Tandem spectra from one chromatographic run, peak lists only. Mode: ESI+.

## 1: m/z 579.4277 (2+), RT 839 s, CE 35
Product m/z, Rel. Int.
133.086, 1000
177.112, 392
173.460, 339
221.139, 270
147.358, 155
117.091, 142
199.126, 141
696.441, 103
131.070, 95
229.652, 93
313.310, 80
740.461, 79
357.338, 78
679.415, 76
147.367, 76
353.219, 76
784.494, 73
591.359, 70
921.700, 70
269.284, 69
458.789, 69
147.347, 69

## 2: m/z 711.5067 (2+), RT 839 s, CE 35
Product m/z, Rel. Int.
133.086, 1000
177.112, 558
173.455, 347
221.139, 287
173.465, 284
313.311, 151
199.126, 142
283.176, 141
309.191, 119
702.998, 114
1185.847, 111
1140.823, 108
711.502, 106
964.712, 103
872.544, 101
357.338, 99
353.218, 83
175.097, 83
131.070, 82
243.152, 79
1049.649, 74
855.518, 68

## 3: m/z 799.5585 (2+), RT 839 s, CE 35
Product m/z, Rel. Int.
133.086, 1000
177.112, 531
173.464, 325
221.139, 311
799.561, 261
173.454, 241
313.311, 155
791.549, 153
353.218, 141
199.125, 120
357.337, 116
265.165, 105
1272.897, 101
175.097, 94
1096.794, 91
229.652, 89
1273.903, 82
1312.800, 78
134.090, 74
791.044, 74
283.175, 68
243.151, 65

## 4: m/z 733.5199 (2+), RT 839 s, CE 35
Product m/z, Rel. Int.
133.086, 1000
177.112, 577
221.139, 310
173.456, 228
313.311, 219
357.337, 164
725.506, 142
353.219, 137
309.191, 120
265.165, 118
147.353, 115
1228.870, 101
134.089, 99
397.244, 98
916.570, 97
147.363, 96
199.126, 96
960.591, 86
175.097, 85
1272.895, 84
1096.796, 83
173.465, 80

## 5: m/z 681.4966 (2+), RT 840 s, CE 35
Product m/z, Rel. Int.
133.086, 1000
177.112, 622
173.464, 423
664.459, 246
221.139, 224
173.454, 187
341.342, 130
1169.870, 92
673.484, 92
397.244, 91
496.272, 90
916.564, 89
608.394, 89
353.219, 85
297.315, 82
1036.772, 78
243.152, 77
767.464, 76
828.521, 76
552.334, 72
1037.787, 67
1124.827, 67

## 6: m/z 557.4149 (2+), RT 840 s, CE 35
Product m/z, Rel. Int.
133.086, 1000
177.112, 470
173.455, 376
221.139, 267
173.465, 247
199.125, 195
313.311, 126
117.091, 124
549.401, 109
591.361, 101
428.262, 96
353.217, 94
372.232, 79
283.175, 79
876.659, 78
697.443, 70
767.464, 69
679.409, 68
265.165, 64
921.700, 62
740.468, 61
357.339, 60

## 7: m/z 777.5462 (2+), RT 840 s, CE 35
Product m/z, Rel. Int.
133.086, 1000
173.462, 758
177.112, 577
221.139, 282
313.311, 175
397.244, 144
357.338, 140
283.175, 112
1228.864, 106
1317.930, 101
173.453, 97
229.652, 92
769.529, 86
199.125, 85
1361.974, 76
175.097, 73
309.192, 71
284.949, 70
942.259, 70
358.339, 69
178.116, 67
353.218, 64

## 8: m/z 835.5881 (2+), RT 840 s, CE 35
Product m/z, Rel. Int.
177.112, 1000
173.458, 678
221.139, 454
341.343, 258
827.575, 236
1137.699, 183
265.165, 170
353.219, 162
342.346, 156
1093.678, 155
178.116, 153
309.191, 149
385.369, 145
199.126, 144
1301.928, 141
1345.957, 136
173.467, 136
155.099, 136
397.245, 135
221.640, 129
207.639, 118
1434.009, 114

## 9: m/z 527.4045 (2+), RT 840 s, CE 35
Product m/z, Rel. Int.
133.086, 1000
177.112, 511
221.139, 296
173.456, 234
384.237, 199
147.360, 171
328.207, 143
547.332, 122
510.408, 122
591.358, 114
327.202, 108
341.342, 106
155.100, 101
265.166, 99
309.192, 97
147.351, 96
384.737, 95
635.387, 94
199.125, 93
173.465, 91
134.089, 82
243.151, 79

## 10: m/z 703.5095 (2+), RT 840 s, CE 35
Product m/z, Rel. Int.
133.086, 1000
177.112, 482
173.462, 330
221.139, 195
385.370, 105
199.125, 102
341.343, 93
309.191, 86
872.544, 86
1124.822, 77
251.665, 76
917.577, 72
221.640, 65
694.998, 61
131.070, 60
1080.803, 60
1169.848, 60
229.653, 54
695.498, 53
283.176, 53
1099.828, 49
265.164, 49

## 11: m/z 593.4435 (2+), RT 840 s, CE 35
Product m/z, Rel. Int.
133.086, 1000
177.112, 512
221.139, 268
173.455, 249
173.465, 245
341.342, 166
117.091, 156
199.126, 132
696.439, 128
740.463, 120
385.370, 109
243.152, 95
948.724, 82
1036.772, 80
309.190, 77
353.218, 74
635.388, 71
904.695, 71
679.409, 67
652.410, 62
450.278, 61
175.097, 61

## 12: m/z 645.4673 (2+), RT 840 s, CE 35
Product m/z, Rel. Int.
133.086, 1000
177.112, 538
221.139, 268
173.462, 265
313.311, 174
199.126, 142
265.165, 135
357.337, 125
117.091, 122
353.218, 106
243.151, 101
1008.740, 95
1052.764, 84
309.191, 83
239.149, 77
1097.793, 73
723.441, 63
397.245, 63
229.653, 62
964.708, 62
199.627, 61
175.097, 61

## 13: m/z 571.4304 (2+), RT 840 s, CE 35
Product m/z, Rel. Int.
133.086, 1000
173.463, 566
177.112, 542
221.139, 326
173.454, 165
428.261, 165
723.440, 136
199.126, 131
341.342, 130
679.412, 126
740.470, 121
436.776, 115
696.436, 111
265.165, 108
117.091, 91
635.386, 91
785.491, 89
784.486, 85
563.418, 78
554.441, 73
353.218, 70
608.383, 69

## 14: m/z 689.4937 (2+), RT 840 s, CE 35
Product m/z, Rel. Int.
133.086, 1000
177.112, 458
221.139, 356
173.456, 196
313.310, 160
199.126, 149
147.362, 112
147.352, 111
680.979, 107
357.337, 105
1096.798, 93
1097.805, 91
131.070, 85
309.192, 83
872.544, 82
173.465, 81
1140.827, 78
1004.624, 78
243.152, 76
960.597, 73
134.089, 72
784.487, 70

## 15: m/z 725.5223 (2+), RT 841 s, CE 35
Product m/z, Rel. Int.
133.086, 1000
173.459, 619
177.112, 427
221.139, 200
199.126, 143
341.343, 128
725.525, 127
1169.863, 105
385.370, 104
872.545, 102
283.175, 99
353.218, 91
717.008, 89
309.191, 89
717.505, 82
265.164, 80
828.517, 78
397.246, 78
1124.826, 78
1212.873, 78
960.595, 77
811.490, 70

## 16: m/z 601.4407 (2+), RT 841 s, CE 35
Product m/z, Rel. Int.
133.086, 1000
177.112, 447
173.463, 315
221.139, 221
199.126, 139
173.453, 120
243.152, 97
117.091, 95
740.468, 88
313.310, 81
964.714, 80
134.089, 75
283.176, 67
265.165, 62
876.660, 57
147.360, 57
784.493, 57
357.337, 55
358.339, 55
229.652, 55
593.429, 54
309.192, 53

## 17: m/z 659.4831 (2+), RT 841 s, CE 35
Product m/z, Rel. Int.
133.086, 1000
173.461, 814
177.112, 546
221.139, 312
341.343, 177
199.126, 163
916.570, 160
117.091, 156
784.494, 133
353.218, 128
243.152, 120
828.516, 102
740.464, 100
1080.795, 99
741.468, 89
650.969, 83
785.495, 83
1083.248, 78
175.097, 77
309.191, 76
1081.808, 75
397.242, 72

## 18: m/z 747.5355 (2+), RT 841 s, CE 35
Product m/z, Rel. Int.
133.086, 1000
177.112, 595
173.459, 462
221.139, 300
341.342, 157
1124.827, 119
739.524, 102
131.070, 96
353.219, 90
1004.621, 89
397.246, 89
175.097, 89
199.126, 87
309.191, 87
1168.849, 78
385.368, 77
916.564, 76
1212.877, 72
355.794, 71
1213.889, 71
134.089, 65
1048.652, 62

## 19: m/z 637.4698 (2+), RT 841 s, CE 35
Product m/z, Rel. Int.
133.086, 1000
173.461, 699
177.112, 566
221.139, 248
199.126, 205
117.091, 151
828.519, 147
385.370, 126
784.493, 124
265.165, 122
628.956, 118
353.218, 117
341.342, 114
740.465, 111
309.190, 108
1036.777, 102
767.467, 86
811.490, 80
904.680, 79
297.317, 77
652.415, 76
1247.925, 75

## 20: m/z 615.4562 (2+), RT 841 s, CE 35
Product m/z, Rel. Int.
133.086, 1000
173.462, 865
177.112, 456
221.138, 192
117.091, 139
173.453, 113
309.191, 104
199.126, 104
740.466, 97
784.492, 93
385.369, 93
353.217, 90
348.224, 79
974.966, 78
480.806, 75
1214.569, 75
177.403, 71
413.620, 67
124.080, 61
153.177, 57
159.702, 55
123.545, 55

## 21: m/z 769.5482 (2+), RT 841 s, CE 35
Product m/z, Rel. Int.
133.086, 1000
173.463, 567
177.112, 483
769.548, 298
173.454, 182
221.138, 170
341.343, 132
353.218, 99
960.594, 99
1476.932, 90
935.032, 83
385.370, 83
694.799, 82
596.428, 80
347.671, 70
137.240, 68
403.199, 68
198.135, 66
199.125, 66
175.097, 66
249.830, 63
131.070, 62

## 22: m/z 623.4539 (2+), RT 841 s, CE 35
Product m/z, Rel. Int.
133.086, 1000
177.112, 423
173.457, 341
221.139, 227
147.359, 191
313.311, 144
1008.741, 139
117.091, 129
199.125, 129
147.350, 103
265.165, 97
357.339, 92
283.176, 88
502.815, 85
1009.741, 83
147.378, 82
147.338, 81
309.191, 80
1053.778, 76
147.369, 75
243.152, 74
784.493, 73

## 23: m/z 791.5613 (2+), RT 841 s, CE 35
Product m/z, Rel. Int.
173.462, 1000
133.086, 736
791.568, 259
177.113, 243
221.139, 184
385.368, 128
173.452, 127
1136.701, 121
309.192, 117
199.126, 113
283.176, 101
1005.639, 98
960.602, 97
1402.720, 96
1301.936, 89
1213.886, 89
589.740, 88
609.489, 86
299.484, 83
1139.133, 80
230.325, 77
207.959, 76

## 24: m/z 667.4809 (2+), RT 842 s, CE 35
Product m/z, Rel. Int.
133.086, 1000
173.459, 582
177.112, 355
221.139, 209
313.311, 153
658.966, 140
357.338, 123
659.467, 115
199.126, 90
1052.766, 85
243.152, 77
1009.740, 73
964.715, 72
828.513, 71
767.467, 70
917.578, 67
131.070, 65
916.564, 65
1140.830, 65
872.539, 63
667.479, 63
327.202, 62

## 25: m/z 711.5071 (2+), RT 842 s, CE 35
Product m/z, Rel. Int.
133.086, 1000
177.112, 414
221.139, 260
173.455, 259
173.465, 214
309.192, 109
711.504, 108
357.337, 101
175.097, 99
313.311, 98
131.070, 81
265.165, 77
1053.768, 76
964.710, 76
199.126, 73
702.995, 73
960.595, 67
1004.623, 64
961.599, 63
703.498, 62
283.176, 61
1096.788, 58

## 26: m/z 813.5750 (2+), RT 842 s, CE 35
Product m/z, Rel. Int.
173.458, 1000
177.112, 894
221.139, 456
341.342, 352
199.126, 208
813.573, 207
385.369, 195
175.097, 173
1180.721, 168
805.564, 160
1434.010, 144
265.165, 140
1168.853, 135
1344.954, 131
353.217, 129
161.118, 127
1181.737, 126
243.151, 123
155.099, 116
1213.884, 106
1498.498, 106
184.074, 105

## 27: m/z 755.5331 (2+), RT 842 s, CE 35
Product m/z, Rel. Int.
133.086, 1000
177.112, 526
173.463, 356
221.138, 278
313.311, 167
357.338, 162
755.533, 159
173.454, 147
353.218, 142
327.202, 122
747.019, 112
309.191, 105
251.665, 103
1140.818, 97
134.089, 94
960.585, 86
872.546, 77
283.176, 76
747.521, 75
265.165, 70
1005.629, 66
199.125, 66

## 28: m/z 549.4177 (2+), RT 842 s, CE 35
Product m/z, Rel. Int.
133.086, 1000
177.112, 559
173.455, 473
221.139, 377
173.465, 307
406.250, 250
341.343, 153
353.218, 152
199.125, 142
696.440, 131
860.661, 111
949.709, 107
635.383, 104
904.697, 102
265.165, 100
740.465, 99
117.091, 96
698.437, 94
511.552, 86
236.814, 84
735.089, 84
505.813, 83

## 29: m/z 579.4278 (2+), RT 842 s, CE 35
Product m/z, Rel. Int.
133.086, 1000
177.112, 462
173.461, 348
221.139, 274
147.353, 146
199.125, 145
723.436, 136
652.413, 128
117.091, 110
357.337, 104
696.441, 97
147.364, 97
313.310, 95
679.412, 95
828.516, 94
134.089, 86
920.689, 84
283.176, 84
265.165, 82
784.487, 81
131.070, 76
147.342, 75

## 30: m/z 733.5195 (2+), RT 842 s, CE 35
Product m/z, Rel. Int.
133.086, 1000
177.112, 532
221.139, 259
173.455, 213
173.465, 194
357.337, 136
353.218, 119
725.004, 102
313.311, 98
725.512, 88
1097.798, 82
131.070, 79
1096.789, 76
1228.864, 75
1184.853, 73
161.118, 73
243.152, 71
1004.621, 68
1317.921, 66
1143.883, 62
251.664, 62
327.203, 61

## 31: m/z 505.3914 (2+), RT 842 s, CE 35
Product m/z, Rel. Int.
133.086, 1000
177.112, 438
362.223, 343
173.462, 297
221.139, 246
547.333, 162
199.126, 151
362.725, 124
503.308, 106
591.362, 88
173.452, 82
652.413, 75
147.358, 73
243.151, 67
696.440, 67
459.282, 65
353.219, 61
131.070, 58
147.363, 55
147.353, 53
816.641, 53
309.190, 52

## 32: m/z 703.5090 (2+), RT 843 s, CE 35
Product m/z, Rel. Int.
133.086, 1000
177.112, 511
173.463, 417
221.139, 248
341.343, 126
385.370, 125
1125.823, 125
173.454, 113
207.639, 109
283.175, 108
1080.793, 108
960.600, 102
1213.882, 94
353.217, 89
243.152, 85
229.652, 84
916.571, 84
1124.816, 82
1053.347, 69
1256.885, 69
1373.058, 68
134.090, 67

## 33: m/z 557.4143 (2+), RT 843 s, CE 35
Product m/z, Rel. Int.
133.086, 1000
177.112, 598
173.462, 571
221.139, 259
313.311, 147
199.126, 145
265.164, 119
371.229, 112
679.409, 100
117.091, 100
173.453, 99
134.089, 99
243.152, 95
591.363, 94
353.219, 93
696.438, 92
428.264, 91
372.230, 87
175.097, 86
1082.424, 84
876.657, 82
723.440, 81

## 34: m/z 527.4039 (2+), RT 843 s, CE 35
Product m/z, Rel. Int.
133.086, 1000
173.464, 637
177.112, 605
173.454, 349
384.237, 252
221.138, 245
384.738, 216
327.202, 183
510.409, 182
547.332, 178
591.360, 151
199.125, 137
385.369, 124
635.385, 122
328.205, 122
102.068, 121
904.687, 108
679.418, 107
117.091, 104
816.646, 104
341.342, 102
134.089, 102

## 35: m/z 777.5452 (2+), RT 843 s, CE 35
Product m/z, Rel. Int.
133.086, 1000
173.462, 745
177.112, 461
221.139, 198
313.311, 166
769.534, 150
357.338, 135
265.165, 107
229.652, 106
1048.641, 93
353.217, 86
1317.926, 85
1053.762, 82
397.243, 82
243.151, 81
131.071, 79
207.639, 77
283.175, 77
1140.818, 74
635.389, 73
1137.699, 72
318.803, 71

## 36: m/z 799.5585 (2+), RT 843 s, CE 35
Product m/z, Rel. Int.
133.086, 1000
173.455, 766
177.112, 593
173.465, 531
221.139, 384
313.310, 225
353.218, 148
1405.983, 141
799.563, 124
1273.888, 123
1272.904, 119
1316.926, 119
229.652, 114
1092.676, 111
960.595, 109
944.570, 104
1575.156, 102
265.339, 98
175.097, 96
326.941, 94
654.043, 94
315.181, 91

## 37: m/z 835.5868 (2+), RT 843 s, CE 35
Product m/z, Rel. Int.
177.112, 1000
173.464, 670
221.139, 503
147.354, 448
147.364, 407
173.455, 401
828.079, 322
265.166, 287
341.342, 277
221.641, 272
386.373, 267
342.346, 253
147.374, 212
1390.980, 211
1288.462, 210
147.335, 203
1346.951, 202
283.176, 200
724.293, 191
199.126, 188
572.047, 186
175.097, 184

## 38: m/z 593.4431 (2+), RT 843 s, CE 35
Product m/z, Rel. Int.
133.086, 1000
177.112, 528
173.458, 504
221.139, 292
199.126, 156
696.440, 121
679.413, 115
341.342, 107
117.091, 101
635.385, 100
784.495, 94
283.176, 93
992.753, 93
652.409, 91
740.465, 88
450.276, 87
591.362, 74
828.516, 73
309.192, 72
1036.777, 71
811.489, 71
949.730, 67

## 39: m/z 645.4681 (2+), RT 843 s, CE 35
Product m/z, Rel. Int.
133.086, 1000
173.461, 434
177.112, 432
221.139, 224
313.311, 165
1008.740, 144
117.091, 141
265.165, 108
784.492, 106
357.337, 101
1053.768, 86
221.640, 81
1140.818, 79
131.071, 79
199.126, 77
243.152, 76
283.176, 75
353.218, 73
916.566, 71
134.089, 67
309.192, 66
1097.793, 64

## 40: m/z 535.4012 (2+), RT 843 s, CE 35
Product m/z, Rel. Int.
133.086, 1000
177.112, 395
173.462, 369
221.139, 254
591.358, 182
199.126, 169
635.388, 130
155.099, 129
406.249, 109
243.152, 106
313.311, 94
832.635, 93
406.752, 91
696.437, 91
357.337, 87
265.165, 87
547.333, 84
117.091, 76
740.462, 74
309.191, 72
131.070, 67
124.081, 60

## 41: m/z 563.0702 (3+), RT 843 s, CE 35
Product m/z, Rel. Int.
173.457, 1000
177.112, 982
221.139, 559
199.126, 338
265.165, 269
547.333, 227
155.099, 194
341.343, 160
635.494, 157
175.097, 154
698.323, 149
688.849, 146
447.003, 143
1002.794, 140
565.343, 135
916.576, 126
581.100, 124
177.430, 123
223.257, 117
243.005, 116
303.064, 113
184.326, 112

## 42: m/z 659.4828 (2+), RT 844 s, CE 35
Product m/z, Rel. Int.
133.086, 1000
173.457, 659
177.112, 504
221.139, 179
341.343, 146
1125.827, 117
283.175, 110
353.218, 109
117.091, 107
992.748, 105
229.652, 96
740.468, 92
175.097, 90
651.469, 87
1036.782, 85
723.439, 84
199.627, 83
811.488, 80
199.125, 79
134.089, 79
309.192, 76
642.485, 75

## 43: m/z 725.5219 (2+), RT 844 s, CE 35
Product m/z, Rel. Int.
133.086, 1000
173.459, 515
177.112, 494
221.139, 207
341.342, 163
353.219, 115
385.369, 114
725.521, 105
1212.877, 96
960.597, 93
155.099, 82
175.097, 78
1169.849, 77
916.570, 75
1092.672, 74
309.192, 74
1213.884, 70
828.519, 66
199.126, 64
397.243, 61
1004.621, 60
265.164, 59

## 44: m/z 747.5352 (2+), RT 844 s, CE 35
Product m/z, Rel. Int.
133.086, 1000
173.458, 606
177.112, 510
747.537, 229
341.343, 155
221.139, 141
385.369, 125
353.218, 122
739.522, 111
297.316, 108
309.191, 103
916.569, 95
1136.695, 94
199.125, 93
175.097, 90
1004.626, 90
904.696, 81
1125.825, 75
784.487, 71
1212.866, 71
1253.483, 71
1093.679, 70

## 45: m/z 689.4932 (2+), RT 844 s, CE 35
Product m/z, Rel. Int.
133.086, 1000
177.112, 569
173.464, 326
221.138, 294
173.454, 270
313.310, 173
353.218, 156
1097.793, 146
1140.819, 116
916.569, 107
357.337, 86
175.097, 84
309.190, 78
681.482, 68
573.788, 67
1185.845, 66
155.099, 66
964.722, 65
657.969, 63
914.315, 62
348.734, 62
781.464, 62

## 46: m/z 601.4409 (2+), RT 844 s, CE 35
Product m/z, Rel. Int.
133.086, 1000
173.460, 652
177.112, 504
221.139, 270
313.311, 171
199.125, 151
415.256, 125
117.091, 114
723.439, 112
635.385, 112
784.495, 102
131.071, 98
265.165, 97
920.688, 92
175.097, 87
204.998, 74
740.468, 74
964.708, 73
155.099, 72
309.193, 71
507.429, 71
453.913, 69

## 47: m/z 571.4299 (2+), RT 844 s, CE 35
Product m/z, Rel. Int.
133.086, 1000
177.112, 657
173.459, 499
221.138, 345
147.355, 189
696.437, 143
992.746, 140
635.387, 134
679.409, 133
147.364, 130
428.260, 129
117.091, 123
341.342, 121
981.231, 110
147.374, 109
353.217, 93
397.243, 93
199.126, 91
372.234, 88
385.370, 83
547.335, 83
344.755, 79

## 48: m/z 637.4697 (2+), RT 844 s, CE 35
Product m/z, Rel. Int.
133.086, 1000
173.460, 772
177.112, 384
341.343, 215
221.139, 207
993.752, 129
740.472, 96
117.091, 94
385.369, 87
1269.587, 87
784.493, 84
207.638, 82
679.414, 80
873.539, 79
576.709, 76
600.643, 74
309.191, 69
251.664, 69
394.687, 69
397.242, 67
323.966, 65
134.089, 62

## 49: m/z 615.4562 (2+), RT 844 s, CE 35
Product m/z, Rel. Int.
133.086, 1000
173.460, 757
177.112, 310
221.139, 170
173.452, 109
385.368, 103
283.176, 98
117.091, 97
131.070, 85
1036.774, 78
768.464, 78
679.416, 77
828.521, 76
341.342, 74
301.844, 72
244.328, 70
482.028, 68
945.783, 67
473.540, 67
311.755, 65
228.277, 63
241.408, 56

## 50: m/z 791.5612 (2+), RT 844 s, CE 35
Product m/z, Rel. Int.
173.462, 1000
133.086, 904
177.112, 534
221.138, 259
791.564, 222
783.551, 186
385.369, 173
173.453, 169
265.166, 139
353.218, 121
1119.669, 111
1300.927, 110
341.343, 107
309.191, 107
161.117, 99
399.166, 94
311.506, 93
1353.666, 90
199.125, 86
917.558, 86
160.679, 84
168.510, 74

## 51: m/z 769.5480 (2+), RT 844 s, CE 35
Product m/z, Rel. Int.
133.086, 1000
177.112, 519
173.463, 391
221.139, 223
173.454, 194
341.342, 180
769.549, 154
761.535, 137
385.369, 119
1212.881, 100
199.125, 100
1300.929, 82
175.097, 80
265.165, 80
1301.931, 70
1345.948, 68
1125.842, 68
229.651, 67
1213.864, 66
1048.651, 62
161.118, 60
353.218, 60

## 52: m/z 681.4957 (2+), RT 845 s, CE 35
Product m/z, Rel. Int.
133.086, 1000
173.458, 920
147.358, 427
177.112, 274
147.347, 225
221.139, 223
173.467, 218
673.482, 213
147.368, 209
147.378, 195
385.369, 175
608.742, 172
289.695, 172
380.859, 150
364.659, 144
550.837, 143
190.944, 138
164.105, 131
200.956, 128
237.886, 127
207.140, 126
353.649, 123

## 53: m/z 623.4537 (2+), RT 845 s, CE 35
Product m/z, Rel. Int.
133.086, 1000
177.112, 503
173.455, 336
221.139, 325
173.465, 252
313.311, 143
117.091, 109
740.465, 97
309.193, 96
265.166, 96
397.245, 95
199.125, 89
229.652, 88
353.218, 87
723.441, 84
243.152, 78
784.491, 76
872.546, 75
283.175, 75
615.440, 70
155.099, 66
357.338, 65

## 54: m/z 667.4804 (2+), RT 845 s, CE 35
Product m/z, Rel. Int.
133.086, 1000
177.112, 473
173.461, 448
221.139, 262
199.125, 103
313.311, 97
872.545, 95
229.652, 94
811.495, 83
265.165, 80
309.191, 76
1052.764, 75
960.595, 73
283.176, 72
243.151, 67
357.338, 67
353.217, 66
1008.740, 62
1140.814, 62
1096.792, 60
873.547, 56
1184.835, 53

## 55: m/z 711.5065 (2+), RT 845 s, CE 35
Product m/z, Rel. Int.
133.086, 1000
173.457, 677
177.112, 508
221.139, 261
313.311, 240
711.505, 126
173.467, 125
357.338, 108
265.166, 100
1140.819, 91
131.070, 81
964.708, 79
229.652, 79
960.598, 70
283.176, 69
1010.039, 66
380.650, 65
199.126, 61
309.190, 61
419.377, 60
923.618, 59
134.089, 58

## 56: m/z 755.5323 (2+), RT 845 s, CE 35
Product m/z, Rel. Int.
133.086, 1000
177.112, 512
173.457, 458
755.532, 301
221.139, 277
747.520, 145
313.311, 136
173.466, 134
357.337, 128
199.126, 113
353.218, 96
309.192, 94
397.244, 94
1004.625, 87
1140.825, 83
1228.875, 80
251.666, 74
1273.901, 74
283.177, 74
1185.852, 74
175.097, 70
1229.876, 69

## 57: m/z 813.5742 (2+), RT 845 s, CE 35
Product m/z, Rel. Int.
177.112, 1000
173.459, 998
147.356, 465
813.571, 446
341.342, 356
221.139, 328
147.346, 240
147.365, 233
199.126, 229
1300.931, 222
229.652, 192
385.371, 189
147.376, 172
340.729, 161
147.384, 146
501.071, 144
556.712, 135
166.767, 134
171.768, 128
297.318, 126
147.336, 126
379.725, 125

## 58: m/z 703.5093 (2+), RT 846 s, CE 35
Product m/z, Rel. Int.
133.086, 1000
177.112, 450
173.457, 414
221.139, 247
173.466, 122
341.343, 120
703.514, 118
265.164, 106
199.126, 106
131.070, 93
385.370, 85
1124.825, 77
872.544, 74
309.192, 73
175.097, 70
695.500, 70
1169.860, 69
1213.880, 67
353.219, 61
1081.797, 59
251.665, 59
1168.843, 57

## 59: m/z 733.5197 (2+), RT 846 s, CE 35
Product m/z, Rel. Int.
133.086, 1000
173.459, 781
177.112, 562
221.139, 223
357.339, 130
725.507, 116
1096.791, 107
265.165, 87
313.312, 83
309.191, 77
960.604, 72
1465.464, 71
243.152, 68
912.461, 65
301.965, 65
175.097, 64
199.126, 64
1184.858, 64
509.496, 62
1274.241, 62
266.180, 60
169.549, 56

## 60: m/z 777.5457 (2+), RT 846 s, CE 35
Product m/z, Rel. Int.
133.086, 1000
177.112, 579
173.463, 395
313.310, 225
221.139, 211
173.454, 146
1273.903, 134
199.126, 133
1049.650, 129
357.338, 117
1184.848, 99
283.177, 98
265.165, 91
916.566, 88
769.530, 86
131.071, 85
327.201, 77
161.118, 72
248.258, 69
1096.198, 67
1103.833, 66
628.914, 65

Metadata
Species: Homo sapiens
Mass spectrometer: Obitrap ID-X Tribrid
Time: 2-10 days (fresh, pre-placement)
Method: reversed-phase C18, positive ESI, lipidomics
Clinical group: deceased body donor
Decomposition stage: Fresh
Material: tibial bone
Data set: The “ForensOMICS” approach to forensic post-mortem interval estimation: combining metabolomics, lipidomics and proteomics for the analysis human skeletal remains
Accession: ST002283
